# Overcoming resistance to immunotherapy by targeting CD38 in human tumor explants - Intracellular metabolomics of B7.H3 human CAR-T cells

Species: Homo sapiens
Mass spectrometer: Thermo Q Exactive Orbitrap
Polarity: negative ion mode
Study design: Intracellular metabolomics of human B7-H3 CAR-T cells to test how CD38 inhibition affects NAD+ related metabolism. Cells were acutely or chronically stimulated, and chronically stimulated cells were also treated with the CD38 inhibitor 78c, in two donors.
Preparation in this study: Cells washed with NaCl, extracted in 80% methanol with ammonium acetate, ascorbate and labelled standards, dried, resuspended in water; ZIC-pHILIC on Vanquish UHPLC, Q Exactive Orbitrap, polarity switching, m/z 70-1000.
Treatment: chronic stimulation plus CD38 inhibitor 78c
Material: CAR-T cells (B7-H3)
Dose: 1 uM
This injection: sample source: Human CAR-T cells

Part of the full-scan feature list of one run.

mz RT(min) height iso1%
291.035 12.72 3.3e5 -
273.025 12.72 2.8e5 -
358.880 12.72 2.7e5 -
301.020 12.72 2.3e5 -
380.862 12.72 1.4e5 -
117.019 12.74 3.0e5 -
354.960 12.74 2.2e5 -
318.023 12.74 1.9e5 -
276.982 12.74 1.9e5 -
396.865 12.76 1.6e5 -
361.041 12.78 1.7e5 -
154.965 12.80 2.8e5 -
185.009 12.80 2.0e5 -
359.025 12.82 1.2e6 15
259.045 12.82 7.9e5 13
357.010 12.82 6.9e5 16
292.891 12.82 4.1e5 -
310.902 12.82 3.8e5 -
182.993 12.82 2.7e5 -
289.020 12.82 2.2e5 -
370.868 12.82 2.0e5 -
281.051 12.84 5.4e5 -
115.999 12.84 2.7e5 -
201.004 12.84 1.9e5 -
307.064 12.86 3.5e5 -
251.040 12.86 1.4e5 -
302.927 12.94 1.7e5 -
116.978 12.94 1.7e5 -
238.967 12.96 3.8e5 -
134.993 12.96 2.1e5 -
446.902 12.96 2.1e5 -
116.979 12.98 1.8e5 -
521.982 13.02 4.4e5 13
543.950 13.02 2.2e5 21
298.020 13.02 1.7e5 -
94.993 13.04 2.0e5 -
178.957 13.04 1.8e5 -
116.986 13.04 1.8e5 -
198.988 13.04 1.4e5 -
116.987 13.06 2.1e5 -
